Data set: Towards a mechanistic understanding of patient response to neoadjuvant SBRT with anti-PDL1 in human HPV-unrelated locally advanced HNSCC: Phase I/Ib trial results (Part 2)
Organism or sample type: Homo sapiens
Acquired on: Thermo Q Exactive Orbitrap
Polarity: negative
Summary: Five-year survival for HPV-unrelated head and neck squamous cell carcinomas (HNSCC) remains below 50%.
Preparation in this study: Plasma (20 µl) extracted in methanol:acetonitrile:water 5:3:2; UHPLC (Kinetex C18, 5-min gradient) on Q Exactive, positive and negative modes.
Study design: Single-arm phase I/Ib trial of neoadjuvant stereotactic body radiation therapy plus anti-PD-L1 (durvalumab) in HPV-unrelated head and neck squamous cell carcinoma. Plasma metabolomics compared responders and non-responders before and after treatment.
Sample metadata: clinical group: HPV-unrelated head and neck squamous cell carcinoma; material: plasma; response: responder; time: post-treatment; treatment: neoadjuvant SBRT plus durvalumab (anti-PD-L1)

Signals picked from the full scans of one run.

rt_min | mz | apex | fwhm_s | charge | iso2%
0.81 | 262.929 | 1.1e4 | 4 | - | -
0.81 | 246.921 | 1.1e4 | 3 | - | -
0.81 | 208.926 | 1.0e4 | 4 | - | -
0.81 | 226.931 | 1.0e4 | 4 | - | -
0.81 | 370.878 | 1.0e4 | 2 | - | -
0.81 | 246.960 | 1.0e4 | 4 | - | -
0.81 | 161.099 | 1.0e4 | 13 | - | -
0.81 | 202.912 | 9.9e3 | 6 | - | -
0.81 | 394.839 | 9.7e3 | 3 | - | -
0.81 | 252.896 | 9.3e3 | 2 | - | -
0.81 | 184.949 | 9.1e3 | 13 | - | -
0.82 | 100.984 | 1.3e5 | 11 | - | -
0.82 | 100.963 | 1.2e5 | 11 | - | -
0.82 | 180.925 | 8.4e4 | 8 | - | -
0.82 | 204.970 | 7.2e4 | 6 | - | -
0.82 | 166.935 | 6.5e4 | 5 | - | -
0.82 | 74.960 | 6.4e4 | 11 | - | -
0.82 | 150.961 | 5.5e4 | 4 | - | -
0.82 | 118.950 | 4.9e4 | 5 | - | -
0.82 | 94.924 | 4.8e4 | 6 | - | -
0.82 | 288.875 | 4.6e4 | 4 | - | -
0.82 | 262.872 | 4.3e4 | 6 | - | -
0.82 | 144.974 | 3.9e4 | 4 | - | -
0.82 | 160.948 | 3.3e4 | 5 | - | -
0.82 | 164.977 | 2.7e4 | 4 | - | -
0.82 | 302.864 | 2.6e4 | 5 | - | -
0.82 | 350.870 | 2.6e4 | 4 | - | -
0.82 | 222.936 | 2.4e4 | 5 | - | -
0.82 | 246.898 | 2.3e4 | 5 | - | -
0.82 | 270.942 | 2.2e4 | 5 | - | -
0.82 | 286.890 | 2.0e4 | 4 | - | -
0.82 | 134.924 | 1.9e4 | 9 | - | -
0.82 | 366.844 | 1.8e4 | 4 | - | -
0.82 | 115.000 | 1.8e4 | 5 | - | -
0.82 | 198.892 | 1.7e4 | 5 | - | -
0.82 | 264.869 | 1.6e4 | 6 | - | -
0.82 | 378.865 | 1.6e4 | 3 | - | -
0.82 | 278.903 | 1.5e4 | 5 | - | -
0.82 | 334.896 | 1.4e4 | 4 | - | -
0.82 | 120.947 | 1.4e4 | 4 | - | -
0.82 | 302.890 | 1.3e4 | 5 | - | -
0.82 | 200.889 | 1.2e4 | 8 | - | -
0.82 | 88.976 | 1.2e4 | 4 | - | -
0.82 | 167.043 | 1.2e4 | 8 | - | -
0.82 | 176.043 | 1.2e4 | 5 | - | -
0.82 | 124.982 | 1.1e4 | 4 | - | -
0.82 | 242.905 | 9.1e3 | 4 | - | -
0.82 | 138.998 | 8.9e3 | 7 | - | -
0.83 | 204.913 | 1.2e5 | 5 | - | -
0.83 | 244.905 | 1.1e5 | 6 | - | -
0.83 | 178.933 | 1.1e5 | 8 | - | -
0.83 | 188.938 | 8.6e4 | 4 | - | -
0.83 | 228.931 | 7.8e4 | 6 | - | -
0.83 | 220.887 | 7.2e4 | 10 | - | -
0.83 | 196.899 | 6.0e4 | 8 | - | -
0.83 | 310.878 | 5.0e4 | 4 | - | -
0.83 | 260.879 | 4.9e4 | 6 | - | -
0.83 | 286.916 | 3.4e4 | 5 | - | -
0.83 | 180.951 | 3.2e4 | 9 | - | -
0.83 | 138.940 | 2.8e4 | 10 | - | -
0.83 | 182.922 | 2.6e4 | 6 | - | -
0.83 | 154.927 | 2.4e4 | 14 | - | -
0.83 | 198.897 | 2.3e4 | 6 | - | -
0.83 | 76.957 | 2.3e4 | 12 | - | -
0.83 | 294.904 | 1.9e4 | 4 | - | -
0.83 | 240.889 | 1.7e4 | 8 | - | -
0.83 | 318.838 | 1.7e4 | 5 | - | -
0.83 | 416.842 | 1.6e4 | 4 | - | -
0.83 | 200.954 | 1.5e4 | 10 | - | -
0.83 | 368.835 | 1.4e4 | 4 | - | -
0.83 | 432.816 | 1.4e4 | 5 | - | -
0.83 | 214.866 | 1.4e4 | 6 | - | -
0.83 | 194.905 | 1.3e4 | 52 | - | -
0.83 | 156.964 | 1.2e4 | 9 | - | -
0.83 | 288.895 | 1.1e4 | 6 | - | -
0.83 | 384.809 | 1.1e4 | 3 | - | -
0.83 | 216.928 | 1.1e4 | 9 | - | -
0.83 | 222.884 | 1.1e4 | 9 | - | -
0.83 | 182.909 | 8.6e3 | 2 | - | -
0.83 | 276.853 | 8.1e3 | 4 | - | -
0.84 | 326.851 | 3.0e4 | 5 | - | -
0.84 | 182.988 | 2.1e4 | 10 | - | -
0.84 | 168.972 | 2.0e4 | 8 | - | -
0.84 | 158.943 | 1.9e4 | 9 | - | -
0.84 | 342.825 | 9.5e3 | 4 | - | -
0.84 | 425.949 | 8.0e3 | 5 | - | -
0.84 | 342.883 | 7.8e3 | 3 | - | -
0.84 | 168.077 | 6.8e3 | 10 | - | -
0.84 | 239.016 | 6.8e3 | 6 | - | -
0.85 | 122.966 | 5.1e4 | 9 | - | -
0.85 | 90.934 | 2.1e4 | 4 | - | -
0.85 | 212.873 | 1.5e4 | 8 | - | -
0.85 | 236.918 | 8.3e3 | 5 | - | -
0.86 | 326.909 | 1.6e4 | 5 | - | -
0.86 | 236.861 | 1.5e4 | 4 | - | -
0.86 | 143.914 | 1.5e4 | 12 | - | -
0.86 | 366.985 | 1.2e4 | 10 | - | -
0.86 | 409.975 | 1.2e4 | 9 | - | -
0.86 | 174.917 | 1.2e4 | 8 | - | -
0.86 | 254.858 | 1.1e4 | 6 | - | -
